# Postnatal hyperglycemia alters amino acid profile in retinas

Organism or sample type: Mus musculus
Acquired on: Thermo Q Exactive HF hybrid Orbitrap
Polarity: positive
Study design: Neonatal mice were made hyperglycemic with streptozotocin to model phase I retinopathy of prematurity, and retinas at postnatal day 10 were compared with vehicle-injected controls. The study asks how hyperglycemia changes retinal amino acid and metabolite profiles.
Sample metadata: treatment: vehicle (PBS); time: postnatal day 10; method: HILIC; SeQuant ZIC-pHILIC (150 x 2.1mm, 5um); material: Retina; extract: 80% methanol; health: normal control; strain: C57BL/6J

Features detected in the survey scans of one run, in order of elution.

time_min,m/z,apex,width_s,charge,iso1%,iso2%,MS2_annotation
11.31,147.1087,3.4e6,5,-,-,-,
11.31,126.0479,2.5e6,8,-,-,-,
11.34,126.0220,2.4e8,19,1,0,5,
11.34,110.0273,1.5e7,16,1,1,2,
11.34,143.0484,1.2e7,16,1,1,3,
11.34,167.0482,1.2e7,18,1,3,3,
11.34,235.0412,1.8e6,13,-,-,-,
11.34,130.0226,1.7e6,9,-,-,-,
11.34,127.0214,1.4e6,19,-,-,-,
11.34,485.0707,7.4e5,14,-,-,-,
11.34,189.1229,5.5e5,16,-,-,-,
11.34,127.0191,5.2e5,19,-,-,-,
11.34,130.0776,4.9e5,14,-,-,-,
11.37,251.0361,3.6e7,16,1,3,8,C4H15N2O6S2+
11.37,146.0924,1.1e7,15,1,1,-,
11.37,376.0507,5.6e6,14,1,4,13,
11.37,127.0253,5.2e6,18,-,-,-,
11.37,308.0905,4.7e6,18,1,12,5,
11.37,501.0656,3.0e6,14,1,7,17,
11.37,518.0923,1.8e6,14,1,10,14,
11.37,522.1203,1.7e6,13,1,14,14,
11.37,626.0807,1.6e6,14,1,15,22,
11.37,393.0773,1.4e6,14,-,-,-,
11.37,148.0035,9.2e5,27,-,-,-,
11.37,108.0117,7.9e5,10,-,-,-,
11.37,647.1352,5.0e5,13,1,16,-,
11.40,147.0447,4.0e6,7,1,6,-,
11.40,125.9967,2.2e6,14,-,-,-,
11.40,130.0771,1.7e6,20,-,-,-,
11.40,146.9787,5.1e5,13,-,-,-,
11.42,147.0761,4.9e8,21,1,6,1,Glutamine; C5H10N2O3 [M+H]+
11.42,130.0498,2.0e8,21,1,5,1,
11.42,272.0905,9.5e5,15,1,11,-,
11.42,125.9969,8.3e5,12,-,-,-,
11.42,219.0970,7.6e5,16,-,-,-,
11.45,84.0449,3.1e7,25,1,4,-,
11.45,171.0761,1.0e7,21,1,6,-,C7H11N2O3+
11.45,101.0713,3.6e6,19,1,4,-,
11.45,148.0731,2.9e6,21,-,-,-,
11.45,126.0472,2.5e6,15,-,-,-,
11.45,130.0763,2.1e6,19,-,-,-,
11.45,131.0469,5.1e5,16,-,-,-,
11.48,147.0435,4.7e6,12,1,6,-,
11.48,130.0229,2.0e6,13,1,6,-,
11.48,293.1449,7.2e5,12,-,-,-,
11.53,147.1089,3.7e6,9,-,-,-,
11.53,130.0238,1.3e6,14,1,9,-,
11.55,147.0439,4.2e6,8,-,-,-,
11.55,148.0279,6.8e5,7,-,-,-,
11.55,176.0549,6.1e5,6,-,-,-,
11.55,157.0798,5.3e5,10,-,-,-,
11.58,288.0741,2.7e6,15,1,10,4,C8H18NO8S+
11.58,273.0745,1.3e6,13,-,-,-,
11.62,133.0607,7.4e6,13,1,3,-,
11.62,90.0555,4.9e6,13,1,3,-,
11.62,148.0921,1.7e6,11,1,6,-,
11.62,148.0930,6.5e5,14,1,14,-,
11.65,148.0602,1.6e8,14,1,6,1,
11.65,176.1028,5.2e6,14,1,6,-,
11.65,102.0554,4.8e6,13,1,3,-,
11.65,184.1175,3.2e6,6,-,-,-,
11.65,154.0740,1.7e6,14,-,-,-,
11.65,183.9364,5.1e5,9,-,-,-,
11.65,184.2080,4.9e5,6,-,-,-,
11.70,184.0272,4.6e6,12,1,6,-,
11.70,262.0502,4.5e6,29,-,-,-,
11.73,184.0730,5.9e8,19,1,6,1,
11.73,176.0552,6.6e6,15,1,4,-,
11.73,124.9999,1.7e6,17,-,-,-,
11.73,148.0935,1.1e6,12,-,-,-,
11.73,158.0446,9.9e5,14,-,-,-,
11.73,98.9847,5.2e5,21,-,-,-,
11.75,367.1387,3.4e7,12,1,8,-,
11.75,184.0280,5.4e6,14,1,4,-,
11.75,104.0516,2.1e6,10,1,5,-,
11.75,206.0549,2.0e6,20,-,-,-,
11.75,185.0703,1.6e6,19,-,-,-,
11.78,184.1186,4.8e6,12,1,5,-,
11.80,104.0709,1.8e8,17,1,0,-,
11.80,86.0606,3.1e7,18,1,4,-,
11.80,87.0446,2.9e7,17,1,4,-,
11.80,105.0743,7.7e6,17,1,1,-,
11.80,389.1210,5.7e5,12,-,-,-,
11.83,69.0342,2.0e6,15,1,3,-,
11.83,427.1059,1.1e6,14,-,-,-,
11.83,128.0706,1.1e6,15,-,-,-,
11.83,118.0864,5.1e5,12,-,-,-,
11.88,104.0902,1.9e6,17,-,-,-,
11.88,184.0297,1.1e6,15,-,-,-,
11.90,184.1190,2.5e6,8,-,-,-,
11.90,104.0523,1.0e6,7,-,-,-,
11.93,162.0759,4.7e6,11,1,4,-,
11.93,152.0486,2.8e6,11,1,3,3,
11.93,410.1795,2.3e6,12,1,14,-,
11.93,168.0435,7.1e5,14,-,-,-,
11.95,134.0447,2.6e7,14,1,3,1,
11.95,139.0552,7.6e5,12,-,-,-,
11.95,249.0953,5.2e5,12,-,-,-,
12.01,227.1134,4.6e7,13,1,9,-,
12.01,76.0399,2.5e7,14,1,2,-,
12.01,266.1229,1.3e6,14,1,10,-,C10H20NO7+
12.01,173.0208,5.5e5,12,-,-,-,
12.01,210.0869,5.3e5,13,1,8,-,
12.03,156.0766,1.2e7,49,1,5,-,histidine; C6H9N3O2 [M+H]+
12.03,88.0399,2.4e6,21,1,3,-,
12.03,110.0716,2.2e6,16,1,4,-,
12.03,428.0364,7.2e5,17,1,11,-,
12.05,118.0613,1.6e7,13,1,2,-,
12.05,216.0629,3.1e6,13,1,4,-,
12.08,212.0948,7.7e6,135,-,-,-,C7H18NO4S+
12.08,165.0879,1.5e6,49,-,-,-,
12.10,106.0502,2.8e7,15,1,3,-,C3H7NO3 [M+H]+
12.12,110.0573,1.2e6,13,-,-,-,
12.17,83.0610,2.4e6,159,-,-,-,
12.17,298.1005,6.9e5,17,-,-,-,
12.19,276.1185,2.0e7,13,1,10,1,C10H18N3O6+
12.19,192.0322,7.5e6,18,1,4,3,
12.19,489.1143,3.3e6,11,1,13,2,Citicoline; C14H27N4O11P2 [M]+
12.19,245.1128,1.5e6,13,1,9,-,
12.19,146.0269,8.4e5,16,1,4,4,
12.22,212.0428,4.2e6,11,1,3,-,
12.22,245.0606,1.3e6,13,2,15,-,
12.22,608.0890,7.2e5,14,1,17,6,
12.24,176.1028,4.7e7,14,1,7,1,
12.24,159.0762,1.4e7,15,1,5,-,
12.24,113.0712,1.2e6,14,1,3,-,C5H9N2O+
12.24,116.0709,5.1e5,21,1,5,-,
12.27,205.0816,8.8e6,14,1,6,1,Glutamylglycine; C7H12N2O5 [M+H]+
12.29,198.0847,9.8e5,18,1,5,-,
12.37,399.1440,4.7e6,23,1,15,3,S-adenosyl-L-methionine; C15H23N6O5S [M]+
12.45,349.0539,1.4e6,13,1,9,2,Inosine-5'-monophosphate; C10H13N4O8P [M+H]+
12.45,365.1050,1.3e6,14,1,11,2,
12.45,360.1495,1.1e6,15,1,10,2,
12.45,137.0458,5.0e5,14,1,4,-,
12.47,231.0973,1.9e6,14,1,7,1,C9H15N2O5+
12.54,218.1497,6.1e5,14,1,8,-,
12.59,235.0922,3.2e6,15,1,7,1,
12.65,164.0082,1.2e6,18,1,1,-,
12.65,305.0270,5.2e5,11,1,4,-,
12.70,175.0824,2.2e6,14,1,4,-,
12.70,424.0642,7.7e5,10,1,5,2,
12.72,283.0450,3.4e6,12,1,4,1,
12.72,277.0961,1.2e6,14,1,9,4,
12.74,142.0263,2.2e7,15,1,0,1,
12.74,143.0297,4.8e5,15,-,-,-,
12.79,262.1030,1.3e6,11,1,8,-,
12.79,308.0907,5.2e5,63,-,-,-,
12.88,241.0308,4.9e5,15,1,5,-,
12.93,270.0638,5.1e5,15,1,7,4,
13.02,437.1335,9.3e5,14,1,15,4,
13.15,261.0367,5.3e5,15,1,6,-,
13.20,447.0675,6.2e5,14,1,8,-,
13.29,522.2029,5.9e5,24,1,17,4,
13.36,276.1550,7.4e5,15,1,10,-,
13.43,584.0890,7.0e5,15,1,13,4,
13.43,268.1024,5.1e5,12,1,8,-,
13.45,176.0375,1.1e6,12,1,4,2,
13.45,198.0970,5.8e5,16,1,5,-,
13.45,171.1127,5.4e5,130,1,7,-,
13.48,223.0744,1.7e6,14,1,6,3,
13.48,203.0523,1.6e6,18,1,4,1,
13.48,274.0140,9.2e5,14,1,5,4,
13.57,405.1612,8.0e5,14,1,13,2,
13.61,364.0646,2.1e6,14,1,9,1,
13.66,291.1294,2.8e6,12,1,10,1,C10H19N4O6+
13.75,283.0184,5.6e5,15,1,6,-,
13.80,278.0631,8.4e5,15,1,5,2,
13.80,261.0367,6.9e5,17,1,5,-,
13.83,305.0974,1.0e7,14,1,11,1,
13.83,350.1552,4.1e6,15,1,13,1,
13.83,327.0794,2.1e6,17,1,10,1,
13.83,148.0603,1.7e6,14,1,4,-,
13.83,631.1705,6.2e5,11,1,22,6,
13.83,581.1936,5.6e5,11,1,21,5,
13.90,277.1025,2.5e7,14,1,11,1,.gamma.-Glutamyl-L-glutamic Acid; C10H16N2O7 [M+H]+
13.90,299.0846,6.5e5,15,1,10,-,
13.92,427.0947,3.8e6,15,1,12,8,
13.94,449.0767,5.6e5,15,1,13,7,
14.19,104.0885,8.4e5,5,1,5,-,
14.23,74.0971,6.2e6,26,1,4,-,
14.23,104.1263,1.8e6,5,-,-,-,
14.30,104.0879,3.3e6,7,-,-,-,
14.35,104.1265,3.8e6,6,-,-,-,
14.39,104.0879,5.9e6,10,-,-,-,
14.42,105.1042,1.0e6,11,-,-,-,
14.44,104.0879,4.9e6,8,1,7,-,
14.44,242.6414,1.6e6,20,2,21,-,
14.49,104.1072,4.6e8,23,1,6,-,
14.51,613.1596,4.8e6,12,1,21,7,
14.51,635.1418,5.8e5,13,1,31,9,
14.53,104.0880,5.3e6,9,-,-,-,
14.53,104.1269,3.6e6,7,1,9,-,
14.53,307.0827,2.6e6,13,2,22,-,
14.55,106.1114,1.0e6,24,-,-,-,
14.55,304.1611,8.0e5,12,1,13,-,
14.55,105.1130,6.0e5,26,-,-,-,
14.57,276.1550,5.2e5,11,1,11,-,
14.57,104.0492,5.1e5,9,-,-,-,
14.62,104.0877,4.1e6,7,-,-,-,
14.64,104.1264,4.5e6,13,1,5,-,
